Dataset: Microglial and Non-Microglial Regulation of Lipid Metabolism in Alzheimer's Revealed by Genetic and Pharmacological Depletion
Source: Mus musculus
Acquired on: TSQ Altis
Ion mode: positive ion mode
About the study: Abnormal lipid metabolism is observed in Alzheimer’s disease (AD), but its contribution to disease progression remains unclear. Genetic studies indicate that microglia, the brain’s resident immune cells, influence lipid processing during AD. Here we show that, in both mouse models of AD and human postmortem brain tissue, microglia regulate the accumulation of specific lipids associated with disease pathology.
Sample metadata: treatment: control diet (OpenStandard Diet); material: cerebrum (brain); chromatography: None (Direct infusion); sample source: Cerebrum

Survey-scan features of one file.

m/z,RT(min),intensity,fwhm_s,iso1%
189.0,0.03,2.2e5,4,-
435.2,0.03,1.8e5,5,-
494.9,0.03,3.6e4,10,-
243.0,0.05,8.0e5,4,-
476.1,0.05,3.0e5,4,-
529.1,0.05,1.3e5,5,-
572.9,0.05,1.1e5,6,-
185.0,0.06,1.2e6,5,-
399.3,0.06,3.4e5,6,-
300.1,0.06,3.2e5,4,-
576.2,0.06,1.8e5,4,-
505.2,0.06,1.5e5,4,-
520.4,0.06,8.3e4,8,-
281.1,0.08,1.0e6,4,14
280.1,0.08,6.3e5,4,-
525.2,0.08,5.5e5,4,-
251.1,0.08,4.7e5,4,-
286.1,0.08,3.3e5,4,-
471.1,0.08,2.6e5,4,-
250.1,0.08,1.4e5,4,-
466.1,0.08,1.1e5,4,-
527.3,0.08,4.4e4,5,-
474.6,0.08,4.1e4,5,-
575.6,0.08,4.1e4,4,-
485.7,0.08,2.6e4,6,-
497.6,0.08,2.3e4,5,-
299.1,0.09,5.5e5,4,-
367.1,0.09,4.4e5,4,-
184.0,0.09,3.9e5,5,-
298.1,0.09,3.3e5,4,-
313.1,0.09,2.3e5,4,-
467.3,0.09,1.4e5,5,-
206.0,0.09,1.4e5,4,-
204.1,0.09,1.3e5,4,-
423.1,0.09,1.2e5,5,-
493.3,0.09,1.2e5,4,-
485.1,0.09,9.2e4,4,-
550.2,0.09,6.0e4,5,-
409.2,0.11,5.4e5,4,-
275.1,0.11,4.1e5,4,32
403.3,0.11,2.6e5,4,-
404.1,0.11,2.4e5,5,-
512.2,0.11,1.5e5,5,-
488.2,0.11,1.4e5,4,-
451.0,0.11,1.2e5,4,-
538.2,0.11,9.1e4,5,-
484.2,0.11,8.7e4,5,-
537.4,0.11,6.4e4,5,-
557.4,0.11,4.7e4,6,-
513.6,0.11,4.6e4,4,-
443.9,0.11,4.2e4,3,-
576.6,0.11,4.2e4,8,-
585.9,0.11,3.7e4,5,-
393.2,0.12,1.7e6,5,14
211.0,0.12,6.1e5,4,12
207.0,0.12,4.4e5,5,-
291.1,0.12,2.7e5,4,21
421.0,0.12,2.4e5,5,-
427.1,0.12,2.1e5,5,38
542.2,0.12,1.6e5,5,47
290.2,0.12,1.3e5,4,-
162.0,0.12,9.1e4,4,-
438.2,0.12,8.7e4,4,-
386.3,0.12,5.3e4,8,-
379.2,0.14,1.9e6,4,12
339.1,0.14,7.0e5,4,-
179.0,0.14,4.1e5,4,-
273.1,0.14,3.9e5,5,-
237.1,0.14,3.3e5,4,-
293.1,0.14,2.7e5,4,-
236.0,0.14,2.1e5,4,-
378.4,0.14,2.0e5,5,-
518.2,0.14,1.7e5,4,-
180.0,0.14,1.1e5,7,-
415.8,0.14,8.4e4,11,-
596.7,0.14,2.9e4,6,-
503.7,0.14,1.4e4,10,-
265.1,0.15,1.4e6,4,18
562.4,0.15,1.4e5,5,-
408.1,0.15,9.2e4,4,-
408.9,0.17,4.5e4,7,-
570.2,0.17,4.2e4,5,-
561.9,0.17,3.1e4,5,-
410.5,0.17,3.1e4,6,-
492.8,0.17,1.5e4,11,-
508.6,0.17,1.3e4,8,-
424.7,0.20,8.8e4,4,-
545.9,0.20,2.5e4,7,-
463.9,0.21,3.5e4,7,-
455.5,0.21,8.3e3,10,-
579.5,0.24,2.8e4,8,-
510.9,0.24,2.5e4,13,-
533.4,0.26,6.3e4,4,-
205.9,0.26,9.7e3,9,-
513.9,0.27,2.7e4,7,-
597.9,0.27,2.4e4,8,-
325.9,0.27,1.5e4,6,-
599.3,0.29,2.9e4,7,-
467.7,0.29,2.3e4,6,-
586.8,0.29,2.1e4,13,-
458.5,0.29,9.4e3,5,-
349.1,0.30,3.5e6,5,20
229.1,0.30,2.4e6,5,20
239.1,0.30,2.2e6,3,10
217.0,0.30,1.4e6,5,12
233.0,0.30,8.8e5,5,23
223.0,0.30,8.0e5,4,14
241.0,0.30,6.6e5,3,16
516.2,0.30,5.9e5,4,46
235.0,0.30,5.5e5,4,10
265.1,0.30,5.5e5,3,23
225.0,0.30,5.4e5,4,-
227.1,0.30,5.1e5,4,18
214.1,0.30,4.0e5,4,-
237.1,0.30,4.0e5,3,17
411.1,0.30,3.9e5,4,25
259.0,0.30,3.9e5,5,14
356.9,0.30,3.9e5,5,14
267.1,0.30,3.8e5,5,-
257.0,0.30,3.7e5,3,-
353.1,0.30,3.4e5,4,33
226.0,0.30,2.8e5,4,-
215.0,0.30,2.7e5,4,-
355.1,0.30,2.4e5,4,-
221.1,0.30,2.4e5,4,-
521.2,0.30,2.1e5,4,-
348.2,0.30,2.1e5,5,-
481.2,0.30,1.9e5,4,36
387.0,0.30,1.7e5,5,-
415.3,0.30,1.7e5,7,-
522.2,0.30,1.6e5,4,52
392.1,0.30,1.4e5,5,-
361.2,0.30,1.2e5,4,-
258.2,0.30,1.2e5,3,-
216.0,0.30,1.2e5,4,-
359.1,0.30,1.2e5,5,-
512.3,0.30,1.1e5,4,-
507.2,0.30,1.1e5,6,-
487.3,0.30,9.9e4,5,-
248.0,0.30,9.7e4,4,-
502.3,0.30,9.5e4,5,-
424.5,0.30,9.3e4,6,-
232.1,0.30,9.1e4,3,-
417.3,0.30,9.0e4,7,-
520.2,0.30,8.9e4,5,-
220.0,0.30,8.7e4,4,-
423.7,0.30,8.5e4,6,-
483.2,0.30,8.4e4,5,-
477.2,0.30,7.7e4,5,-
222.1,0.30,7.6e4,3,-
496.2,0.30,7.6e4,5,-
509.2,0.30,7.5e4,4,-
506.2,0.30,7.2e4,5,-
473.2,0.30,7.1e4,5,49
500.9,0.30,6.8e4,5,-
360.2,0.30,6.7e4,5,-
480.3,0.30,6.6e4,4,-
357.6,0.30,6.6e4,5,-
485.3,0.30,6.6e4,5,-
488.2,0.30,6.3e4,4,-
395.8,0.30,6.0e4,9,-
503.2,0.30,5.8e4,4,-
561.4,0.30,5.7e4,5,-
590.4,0.30,5.7e4,4,-
493.3,0.30,5.6e4,8,50
486.3,0.30,5.4e4,5,-
362.2,0.30,5.2e4,5,-
495.0,0.30,5.0e4,7,-
567.3,0.30,5.0e4,5,-
475.2,0.30,4.8e4,4,-
491.2,0.30,4.8e4,7,-
489.0,0.30,4.6e4,4,-
490.2,0.30,4.3e4,4,-
527.3,0.30,4.2e4,7,-
574.5,0.30,4.1e4,5,-
453.2,0.30,3.6e4,4,-
550.8,0.30,3.5e4,15,-
492.2,0.30,3.4e4,4,-
514.7,0.30,3.3e4,6,-
468.1,0.30,3.3e4,5,-
592.0,0.30,3.3e4,5,-
432.3,0.30,3.2e4,10,-
597.2,0.30,3.1e4,4,-
447.4,0.30,2.8e4,11,-
530.5,0.30,2.5e4,4,-
469.9,0.30,2.5e4,7,-
542.7,0.30,2.4e4,6,-
556.5,0.30,2.4e4,6,-
526.7,0.30,2.0e4,7,-
154.2,0.30,2.8e3,9,-
261.0,0.32,2.9e6,5,10
245.1,0.32,1.4e6,4,17
285.1,0.32,1.2e6,4,12
169.0,0.32,1.1e6,4,17
174.0,0.32,1.1e6,4,-
171.0,0.32,9.8e5,4,19
321.1,0.32,9.6e5,4,10
327.1,0.32,9.3e5,4,17
213.1,0.32,9.0e5,5,-
393.2,0.32,8.8e5,4,27
379.2,0.32,8.4e5,5,20
157.0,0.32,8.1e5,4,-
173.0,0.32,7.2e5,4,-
279.1,0.32,7.0e5,4,13
163.0,0.32,7.0e5,4,-
249.1,0.32,5.7e5,4,25
243.0,0.32,5.5e5,4,24
274.2,0.32,5.1e5,4,-
191.0,0.32,4.8e5,4,16
187.0,0.32,4.6e5,5,13
175.0,0.32,4.6e5,4,8
283.1,0.32,4.5e5,4,-
167.0,0.32,4.4e5,4,14
311.2,0.32,4.3e5,4,23
158.0,0.32,4.0e5,4,-
251.1,0.32,3.5e5,4,-
199.0,0.32,3.4e5,5,19
335.0,0.32,3.1e5,5,-
161.0,0.32,3.0e5,4,16
253.0,0.32,2.8e5,4,18
275.1,0.32,2.8e5,4,16
159.0,0.32,2.7e5,4,-
400.2,0.32,2.6e5,8,-
381.2,0.32,2.5e5,5,37
338.0,0.32,2.5e5,5,-
413.2,0.32,2.4e5,5,44
164.0,0.32,2.4e5,4,-
391.2,0.32,2.0e5,4,-
389.1,0.32,2.0e5,4,-
319.0,0.32,2.0e5,5,-
155.0,0.32,2.0e5,5,12
193.0,0.32,2.0e5,5,-
165.0,0.32,1.9e5,4,-
377.2,0.32,1.9e5,5,-
277.0,0.32,1.9e5,5,25
284.1,0.32,1.8e5,4,-
255.0,0.32,1.8e5,4,-
313.1,0.32,1.8e5,4,30
510.2,0.32,1.8e5,3,52
405.2,0.32,1.8e5,4,-
177.0,0.32,1.8e5,4,-
201.0,0.32,1.7e5,5,-
397.2,0.32,1.6e5,4,-
385.1,0.32,1.6e5,4,-
293.1,0.32,1.6e5,5,-
331.1,0.32,1.6e5,5,-
207.0,0.32,1.6e5,5,-
459.2,0.32,1.5e5,5,-
551.3,0.32,1.5e5,4,32
388.1,0.32,1.5e5,4,-
416.2,0.32,1.4e5,6,-
547.2,0.32,1.4e5,4,-
403.2,0.32,1.4e5,5,-
398.2,0.32,1.3e5,4,-
544.2,0.32,1.2e5,4,-
418.3,0.32,1.2e5,5,-
545.3,0.32,1.2e5,5,-
205.0,0.32,1.2e5,5,15
315.1,0.32,1.1e5,5,-
460.2,0.32,1.1e5,5,-
390.1,0.32,1.1e5,5,-
524.3,0.32,1.1e5,4,-
320.1,0.32,1.1e5,4,-
525.2,0.32,1.1e5,3,-
252.1,0.32,1.1e5,4,-
271.1,0.32,1.0e5,5,-
345.1,0.32,1.0e5,5,-
339.1,0.32,9.7e4,5,-
166.0,0.32,9.6e4,4,-
463.3,0.32,9.3e4,5,50
595.3,0.32,9.0e4,5,55
256.1,0.32,8.9e4,4,-
513.2,0.32,8.8e4,5,-
553.2,0.32,8.2e4,5,-
461.2,0.32,7.7e4,5,-
534.3,0.32,7.5e4,5,-
533.2,0.32,7.4e4,6,-
160.0,0.32,7.3e4,4,-
386.1,0.32,7.1e4,5,-
282.1,0.32,6.9e4,5,-
543.3,0.32,6.9e4,5,-
589.2,0.32,6.8e4,5,-
457.2,0.32,6.5e4,4,-
541.4,0.32,6.5e4,5,-
520.6,0.32,6.5e4,5,-
344.1,0.32,6.4e4,12,-
547.6,0.32,6.3e4,8,-
535.2,0.32,6.3e4,6,-
364.1,0.32,6.2e4,4,-
326.2,0.32,5.8e4,5,-
557.1,0.32,5.3e4,5,-
316.1,0.32,5.1e4,5,-
550.2,0.32,5.1e4,4,-
318.1,0.32,4.9e4,5,-
549.2,0.32,4.8e4,5,-
584.2,0.32,4.8e4,3,-
462.5,0.32,4.6e4,6,-
465.0,0.32,4.6e4,5,-
451.2,0.32,4.4e4,6,-
374.6,0.32,4.3e4,5,-
458.2,0.32,4.1e4,6,-
556.0,0.32,3.9e4,6,-
577.5,0.32,3.7e4,7,-
568.9,0.32,3.6e4,8,-
454.3,0.32,3.3e4,5,-
469.2,0.32,3.2e4,9,-
472.4,0.32,2.5e4,5,-
456.3,0.32,2.4e4,5,-
589.8,0.32,2.2e4,10,-
190.1,0.32,2.0e4,6,-
154.0,0.32,1.2e4,7,-
182.1,0.33,2.0e6,4,-
372.2,0.33,1.3e6,4,31
185.0,0.33,8.8e5,4,-
183.0,0.33,7.9e5,4,13
181.0,0.33,3.7e5,4,-
309.1,0.33,3.5e5,5,18
404.2,0.33,2.7e5,5,-
401.2,0.33,2.4e5,4,-
407.1,0.33,2.3e5,6,43
186.1,0.33,2.1e5,4,-
402.2,0.33,2.0e5,6,-
409.2,0.33,2.0e5,5,-
383.1,0.33,1.7e5,5,-
421.2,0.33,1.7e5,4,36
425.2,0.33,1.7e5,5,-
179.0,0.33,1.6e5,5,-
375.3,0.33,1.6e5,5,-
419.2,0.33,1.4e5,5,31
426.3,0.33,1.4e5,5,-
428.2,0.33,1.3e5,3,-
384.1,0.33,1.2e5,5,-
291.1,0.33,1.2e5,5,-
376.2,0.33,1.1e5,5,-
378.2,0.33,9.3e4,5,-
422.9,0.33,8.5e4,5,-
332.1,0.33,6.3e4,5,-
308.1,0.33,3.9e4,4,-
198.0,0.33,3.7e4,4,-
430.2,0.33,2.9e4,6,-
436.4,0.33,2.1e4,5,-
499.7,0.33,2.0e4,4,-
566.6,0.35,2.0e4,7,-
416.5,0.36,2.5e4,13,-
471.6,0.36,2.2e4,11,-
440.1,0.39,2.6e4,9,-
441.9,0.39,1.7e4,10,-
599.6,0.39,1.1e4,4,-
387.4,0.42,3.3e4,8,-
482.5,0.42,2.1e4,4,-
433.0,0.44,4.7e4,3,-
260.3,0.44,3.6e4,6,-
509.0,0.44,2.5e4,5,-
474.6,0.44,1.9e4,6,-
316.3,0.45,2.4e4,4,-
